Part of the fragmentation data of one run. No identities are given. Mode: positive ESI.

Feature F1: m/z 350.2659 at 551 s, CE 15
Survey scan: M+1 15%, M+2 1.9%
207.0888 100
103.0774 77
350.2675 77
234.7338 68
304.2612 61
138.0900 57
178.0018 56
274.8425 56
183.0369 53
309.2378 52
161.1001 51
273.8935 49
274.1072 49
292.1211 49
297.2241 48
301.7043 48
322.8671 48
330.9147 47
200.9008 45
177.2179 44
236.9894 43
280.0442 43
344.0916 43
116.0016 41
155.9697 40
227.7355 40
139.8761 39
233.0393 39
249.2739 39
312.1221 39
163.1173 37
329.7678 37
168.0940 36
187.8456 36
244.9991 36
119.9191 35

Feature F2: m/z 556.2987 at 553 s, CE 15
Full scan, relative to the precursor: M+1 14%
216.8348 100
388.6568 61
216.9269 48
229.9842 46
203.0657 45
372.0694 44
381.1858 40
463.2509 38
315.2188 36
184.8906 31
424.7606 31
283.2682 30
556.3011 29
219.0623 29
186.9096 28
416.0925 27
447.2547 27
526.1045 27
344.1554 26
345.0655 26
200.8633 24
323.8479 24
541.7380 24
355.1362 23
410.1157 23
378.7765 20
380.2790 20
465.1386 20
134.0201 19
374.7334 19
360.1060 18
148.9326 18
448.7659 17
538.5075 17
285.1671 16
411.2451 15

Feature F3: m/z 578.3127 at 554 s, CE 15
269.1442 100
253.1535 79
238.0410 78
519.0515 62
311.2963 55
455.0480 55
472.3616 55
452.1699 52
520.3244 47
532.7010 41
124.1138 38
254.1558 38
352.7721 38
414.9146 38
416.8224 36
343.1308 34
533.1127 33
246.1112 29
282.2796 29
473.0263 28
149.0596 26
326.7234 26
539.1163 26
183.8966 24

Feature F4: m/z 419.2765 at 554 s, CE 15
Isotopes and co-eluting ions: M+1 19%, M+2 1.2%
419.2793 100
293.1354 25
218.0205 21
260.0868 19
341.2674 13
167.0818 10
181.1080 10
250.2303 10
245.1275 9
216.9752 9
245.0610 9
247.9161 9
154.9692 8
350.2693 8
373.1527 7
375.2879 7
112.0507 7
171.0596 6
300.1088 6

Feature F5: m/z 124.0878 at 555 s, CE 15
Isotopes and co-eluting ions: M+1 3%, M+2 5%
112.8427 100
107.1057 62
111.1433 57
113.8379 52
124.0889 50
111.0074 50
124.0849 41
111.8667 36
104.0468 29
104.9950 27
115.0033 27
112.1467 25

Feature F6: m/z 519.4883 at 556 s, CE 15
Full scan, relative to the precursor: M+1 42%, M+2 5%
446.3958 100
123.1153 98
199.0490 95
519.4813 91
455.0233 61
164.9221 59
491.2082 55
315.1872 53
253.0439 52
221.0862 48
190.9139 43
453.8155 43
203.9078 39
338.8941 39
362.4357 36
418.4083 36
479.3140 35
401.1630 32
448.4061 32
128.0722 32
227.2014 31
232.8321 31
298.2441 31
347.2165 31
437.9144 31
481.2156 31
109.0616 29
251.0901 29
342.7942 29
447.3765 28
223.0625 28
316.1903 27
345.1427 27
385.2561 27
511.6219 27
200.8636 26

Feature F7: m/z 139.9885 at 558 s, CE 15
107.0546 100

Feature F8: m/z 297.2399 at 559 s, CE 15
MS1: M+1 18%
297.2390 100
225.9947 35
137.8375 28
284.7868 26
287.2919 26
134.1368 22
219.9874 22
236.9256 22
160.8295 21
175.8677 21
182.8785 21
129.0619 21
141.8852 21
246.2089 21
130.9742 20
210.7807 20
261.8966 20
282.9166 20
104.9264 19
183.0279 18
232.0194 18
280.8858 18
109.8783 17
152.8521 17
158.2078 17
168.0926 17
282.8788 17
139.0560 16
158.0633 16
213.0405 16
123.0301 16
237.1251 16
119.1391 15
286.2481 15
120.8449 14
255.0381 14

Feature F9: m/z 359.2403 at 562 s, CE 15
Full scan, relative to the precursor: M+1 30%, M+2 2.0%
359.2395 100
240.0987 8
189.0532 7
203.0439 6
184.9800 5
226.0100 5
303.8135 5
186.9210 5
315.1414 4
268.2979 4
145.0639 4
168.9854 4
287.1350 4
251.0448 3
121.1042 3
140.9671 3
217.1066 3

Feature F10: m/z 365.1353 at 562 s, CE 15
339.1566 100
278.1143 85
233.9877 69
365.1407 66
121.0985 65
324.3245 62
186.0499 50
158.0305 46
262.0894 38
148.9251 35
216.9283 31
324.9901 31

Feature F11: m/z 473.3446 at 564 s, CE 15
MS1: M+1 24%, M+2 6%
473.3444 100
333.8105 1
157.8999 1
364.8764 1
278.8124 1
103.1231 1
171.1661 1
315.2381 1
430.0273 1
389.8105 1
433.2146 1
187.2171 1
193.0144 1
334.0894 1
345.9512 1
224.7656 1
418.9225 1
446.9511 1
461.3925 1

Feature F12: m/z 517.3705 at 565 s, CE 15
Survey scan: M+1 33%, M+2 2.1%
517.3699 100
200.8612 11
296.9363 11
202.8899 9
401.0649 8
304.0930 6
431.0839 6
224.9072 6
460.1035 6
488.2568 6
217.8370 5
216.8394 5
481.1222 5
226.9099 5
441.3817 5
144.9257 5
311.1336 5
393.0679 4
419.2675 4
333.1909 4
447.2925 4
192.0025 4
315.1775 4
151.9859 4
180.9053 4
258.8214 4
336.8463 4
482.4703 4
316.7921 3
472.8736 3
488.2716 3
184.8938 3
285.8840 3
306.1106 3
312.1337 3
332.1944 3

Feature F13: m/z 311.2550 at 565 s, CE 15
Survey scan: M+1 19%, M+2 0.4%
311.2530 100
273.0830 51
197.1039 41
192.0873 33
144.9798 29
122.0832 28
268.2659 25
159.1018 22
170.0183 21
188.9873 21
194.1099 21
246.8435 21
268.8604 20
293.1147 20
223.0968 18
254.1610 18
253.1030 16

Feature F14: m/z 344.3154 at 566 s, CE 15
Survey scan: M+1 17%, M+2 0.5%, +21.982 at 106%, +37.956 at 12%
241.0516 100
282.2758 97
119.0183 93
209.0863 89
232.9892 86
152.0692 83
284.1136 82
144.9297 79
189.1051 79
152.0746 76
276.9573 75
216.1416 68
185.0721 64
191.8799 64
261.1416 61
273.8516 61
302.1918 61
142.0630 60
217.8865 57
248.1242 57
326.8405 54
282.2823 43

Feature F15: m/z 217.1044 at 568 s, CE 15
167.0759 100
120.0799 98
143.0734 95
161.0823 62
132.0701 60
151.0721 51
142.0630 45
148.0909 38
107.0572 35
177.1149 35
177.1020 31
150.0381 29
124.0771 27

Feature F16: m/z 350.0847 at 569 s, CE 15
176.0367 100
115.0947 84
218.1044 75
305.1764 75
311.1203 66
219.1759 62
174.0515 56
294.1315 56
171.0440 53
104.0518 50
148.0887 47
213.0749 47
216.8406 47
270.7223 47
311.2554 47

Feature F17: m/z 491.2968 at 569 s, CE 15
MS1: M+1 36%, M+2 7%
491.3005 100
360.7859 18
455.0259 17
210.9377 15
329.1342 14
186.9127 14
378.8040 14
408.3727 14
335.1226 12
184.8857 11
327.2316 11
174.0544 10
201.1610 10
405.1889 10
446.8003 9
433.7227 9
473.2884 9
381.0851 8
384.4749 8
378.7354 8
433.2820 8
460.4268 8
253.8771 7
301.0650 7
475.1002 7
200.8617 7
134.0733 7
427.2087 7
435.4535 7
201.8641 6
227.9829 6
406.1926 6
432.2857 6
299.9284 6
315.0344 6
399.7130 6

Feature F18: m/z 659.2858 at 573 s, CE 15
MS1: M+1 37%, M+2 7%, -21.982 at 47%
273.1854 100
586.0707 96
428.9065 90
528.8690 90
518.7851 81
498.9033 79
464.9871 75
481.2125 75
637.3441 71
450.2825 67
562.3043 67
216.8425 65
491.0912 63
211.0976 62
232.9117 60
423.0612 58
592.2042 58
162.9406 54
258.8225 54
458.9741 54
587.7996 54
441.1429 52
455.8515 52
510.4810 52
659.2930 51
312.9699 50
450.8817 50
601.2322 48
346.7881 46
595.5064 46
226.9473 44
288.8424 44
374.8109 44
486.7016 44
525.3484 44
205.1193 42

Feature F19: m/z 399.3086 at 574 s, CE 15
399.3042 100
399.3141 62
283.2608 34
184.8892 22
388.3992 12
382.2074 11
137.1336 9
350.3663 9
284.2683 8
296.6858 8
241.1661 7
311.0697 7
196.8754 7
213.0584 7
375.4444 6
359.2056 6
383.2215 6
216.8360 6
218.8619 6
202.8888 5
205.0832 5
341.0670 5
370.7186 5
380.1071 5
128.9532 5
154.9679 5
334.8867 4
355.2083 4
141.0674 4
260.1134 4
331.0645 4
355.1882 4
377.8500 4
383.0131 4
356.7185 4

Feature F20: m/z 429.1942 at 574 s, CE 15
311.2917 100
429.1981 38
309.2766 30
243.0471 28
194.9679 23
158.9617 19
245.0714 19
332.1325 17
148.0400 17
263.1771 17
389.3455 16
157.0870 14
252.1487 14
283.7420 14
199.1308 13
327.2278 13
215.8557 12
217.8853 12
234.8363 12
289.8862 12
312.2997 12
119.0865 12
247.1199 12
311.8440 12
394.2129 12
372.0640 11
374.1841 11
219.1268 11
301.1407 10
373.2307 10

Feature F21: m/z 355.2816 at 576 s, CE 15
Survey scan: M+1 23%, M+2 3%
355.2823 100
332.1634 4
309.7869 3
271.8142 3
222.2353 3
270.2249 3
231.7381 3
282.2848 3
318.1299 3
203.7763 3
173.8537 2
120.1408 2
148.8252 2
280.9167 2
230.7594 2
195.8189 2
329.0767 2
285.2860 2
328.1924 2
109.0305 2
232.0193 2
339.1353 2
154.1762 2
307.8316 2
110.8885 2
170.9454 2
343.8446 2
113.0059 2
144.1912 2
215.8876 2
277.1132 2
279.3248 2
295.6891 2
162.1019 2
175.9886 2
287.7513 2

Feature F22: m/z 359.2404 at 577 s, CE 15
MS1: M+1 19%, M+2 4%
359.2410 100
119.0842 5
252.9144 5
317.2103 5
184.8892 4
318.2111 3
200.8582 3
256.0296 3
280.1538 3
249.1114 3
308.1399 3
303.1570 2
179.1987 2
300.8058 2

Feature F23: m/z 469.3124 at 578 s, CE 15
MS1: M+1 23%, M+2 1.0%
469.3090 100
469.3170 42
429.2065 32
435.8904 22
280.8154 19
234.8141 14
164.9196 13
385.1789 13
378.1898 12
337.2976 11
216.8379 11
367.2185 11
216.7752 11
170.9438 10
343.2248 10
400.2395 10
154.9683 9
215.9968 9
135.0029 9
346.0942 9
186.9152 8
194.9606 8
200.8659 8
287.9271 8
349.9496 8
407.1453 8
165.9309 8
268.8496 8
344.1324 8
195.0911 7
297.2738 7
362.9259 7
430.1932 7
184.8904 7
182.0547 6

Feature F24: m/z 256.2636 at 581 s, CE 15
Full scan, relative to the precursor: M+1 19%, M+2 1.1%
256.2628 100
185.0918 43
153.1033 38
189.0611 35
173.0726 33
176.0843 33
160.1000 32
149.0793 28
165.0715 28
121.1033 28
147.0897 23
109.0778 21
121.0309 21
159.0913 21
162.0931 21
173.0811 20
205.8677 19
153.0708 16
211.2104 15

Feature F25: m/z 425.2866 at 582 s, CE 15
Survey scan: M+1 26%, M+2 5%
383.9830 100
425.2855 71
296.1825 56
165.0536 40
240.1082 37
238.8825 34
137.0989 33
196.8743 33
311.2899 33
300.8845 31
205.9597 30
309.2788 29
201.2144 27
224.8463 27
331.1818 27
385.0708 27
186.9055 26
225.0547 23
339.1504 23
232.8111 21
289.9190 21
312.3001 21
333.2471 21
354.1638 20

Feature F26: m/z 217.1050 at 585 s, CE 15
163.0816 100
174.1015 100
198.0823 75
127.0538 67
178.1116 67
150.0361 57
123.0902 49
189.1454 49
136.0863 41
201.1021 40
204.1034 39
144.0689 35
175.0331 33
189.0699 33
145.0625 29
175.0490 29
217.1065 29

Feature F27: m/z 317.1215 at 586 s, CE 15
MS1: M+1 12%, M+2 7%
317.1261 100
317.1198 61
251.2929 30
136.0609 30
171.1042 28
241.0845 28
145.0875 24
199.1329 21
302.8783 21
164.1565 19
230.1190 19
262.1600 15
234.8086 14
272.1768 14

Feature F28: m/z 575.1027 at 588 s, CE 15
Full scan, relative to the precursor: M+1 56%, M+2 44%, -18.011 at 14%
101.9700 100
575.1031 58
235.8113 52
542.0742 41
113.0683 38
396.8629 36
186.9140 31
295.9133 29
200.8602 28
514.2220 27
122.9210 27
450.4130 25
437.2858 24
502.8994 24
536.9208 24
397.8619 23
450.3417 23
539.6725 23
107.9559 21
269.1755 21
316.3020 21
378.7320 21
445.2934 21
216.8347 20
244.8932 20
299.1771 20
312.8970 20
400.8151 20
485.8490 20
474.4817 19
529.9678 19
252.9064 18
210.9343 17
392.7274 16
436.7834 16
500.0478 16

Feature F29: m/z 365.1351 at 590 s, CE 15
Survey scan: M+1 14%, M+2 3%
291.7357 100
326.9641 73
325.2761 69
231.0019 65
229.0837 59
308.1386 59
157.9934 55
307.1650 55
324.3364 55
124.0905 47
305.9902 47
147.1143 41
211.0573 41
157.8698 35
365.1328 32
281.0180 31
229.0885 29

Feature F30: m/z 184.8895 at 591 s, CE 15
126.0913 100
130.0870 46
104.0471 38
147.0926 37
107.0843 34
118.0524 33
158.0814 32

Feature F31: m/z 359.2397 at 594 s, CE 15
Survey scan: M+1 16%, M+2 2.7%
359.2432 100
250.0611 6
224.0255 4
236.1177 4
331.1417 3
300.2029 3
157.0820 3
246.1297 3
268.3030 3
315.7857 3
212.0154 3
283.1138 3
235.0194 3
195.0414 2
277.0679 2
272.2852 2
325.9555 2

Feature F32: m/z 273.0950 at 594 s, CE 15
180.0809 100
165.0722 43
155.1086 42
161.0692 42
228.1517 38
228.2145 37
239.0868 35
214.1371 29
158.0978 28
196.0355 27
172.1107 22
216.1786 22
258.1847 22
243.1592 20
187.0991 17
157.0786 16
167.0830 16

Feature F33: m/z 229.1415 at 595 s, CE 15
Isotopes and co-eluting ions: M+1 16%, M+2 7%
170.0247 100
168.2164 94
149.1042 84
173.0984 76
175.0714 76
131.1188 70
148.1849 70
173.1064 70
128.0621 68
134.0631 68
148.0861 64
197.1516 64
229.1447 62
157.1210 60
167.8679 58
203.9718 58
205.1202 58
126.0943 56
184.9015 56
167.0702 48
118.0396 48
109.9803 46
156.8694 46
189.1123 46
213.1780 44
180.0566 42
132.0847 40
191.1367 39
163.9018 38
199.0586 38
205.2480 38
124.1161 36
143.8831 36
157.8259 36
148.9272 34
187.1159 34

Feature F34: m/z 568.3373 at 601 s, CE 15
327.9441 100
158.9646 81
463.8847 74
242.8525 72
394.1792 67
550.7173 67
268.8496 65
434.8950 65
520.3342 60
174.0140 58
248.8698 58
367.1299 58
402.3233 56
566.6942 56
493.1887 47
325.0728 44
391.1291 44
488.6601 44
493.3852 42
184.8911 40
199.1346 40
211.9878 40
262.9857 40
544.8740 40
211.9421 35
232.2502 35
263.0707 35
388.0460 35
299.1528 33

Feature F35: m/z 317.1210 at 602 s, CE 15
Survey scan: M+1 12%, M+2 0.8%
317.1174 100
266.1045 17
240.1898 16
144.0417 12
164.9295 11
245.0884 11
302.3430 11
154.9696 10
288.1281 10
154.9124 10
279.0941 9
289.1785 9
136.1011 8
158.0963 8
177.0820 8

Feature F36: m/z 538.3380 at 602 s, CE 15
201.8655 100
476.1757 73
328.9658 71
387.2492 71
369.2513 69
106.9486 67
430.6976 67
383.0336 65
182.0562 60
372.0658 58
336.9856 50
200.8661 47
162.0511 46
455.0543 42
205.0219 40
266.0192 40
185.9815 39
233.1259 38
200.8589 37
144.9270 35
455.4347 35
112.8932 33
268.8458 33
407.1423 33
455.1125 33
471.1714 33
320.8625 31
334.8551 31
342.0199 31
404.9615 31
466.2053 31
510.5053 31
290.1717 29
404.0129 29
492.1576 29
201.8590 19

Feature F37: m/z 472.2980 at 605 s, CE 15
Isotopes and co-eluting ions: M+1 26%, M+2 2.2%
200.8584 100
135.0025 73
154.8198 71
240.0177 67
146.1002 62
247.1813 62
352.3955 62
457.2712 58
239.1087 56
441.3267 56
344.1789 53
347.1759 53
472.3014 53
255.3208 53
426.2799 51
420.1947 49
440.0786 47
204.1478 44
216.8390 42
267.8651 42
300.8020 42
215.1453 33

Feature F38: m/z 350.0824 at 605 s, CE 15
158.0313 100
241.1153 76
130.9668 53
234.1197 41
209.1519 37
307.1609 35
184.8904 29
263.1040 29
114.8943 27
197.0548 27
223.1262 27

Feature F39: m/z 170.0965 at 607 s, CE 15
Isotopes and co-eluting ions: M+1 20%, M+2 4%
170.0976 100
143.0721 56
154.9285 47
135.9950 41
141.0936 40
158.0987 40
162.9517 40
167.1324 37
127.0551 37
135.1394 36
155.1655 29
124.8374 28
125.9436 27
110.1248 26
110.1111 25
120.8603 24
158.0818 24
125.0143 22
131.0749 22
155.1057 22
153.0687 21
124.1392 20
154.1233 20
157.2031 20
157.0799 20
156.1096 18
102.8920 17
106.0528 17
108.0022 17
137.8921 17
162.1065 17
166.0722 17

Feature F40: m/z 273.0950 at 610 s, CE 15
182.0946 100
190.1325 81
174.0958 74
232.1592 70
149.0448 67
173.0811 67
201.1156 60
136.0897 53
201.0874 47
238.1111 44
212.1168 37
152.0631 35
184.1002 35
158.0964 33
174.0645 33

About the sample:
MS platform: Waters SYNAPT G2-S
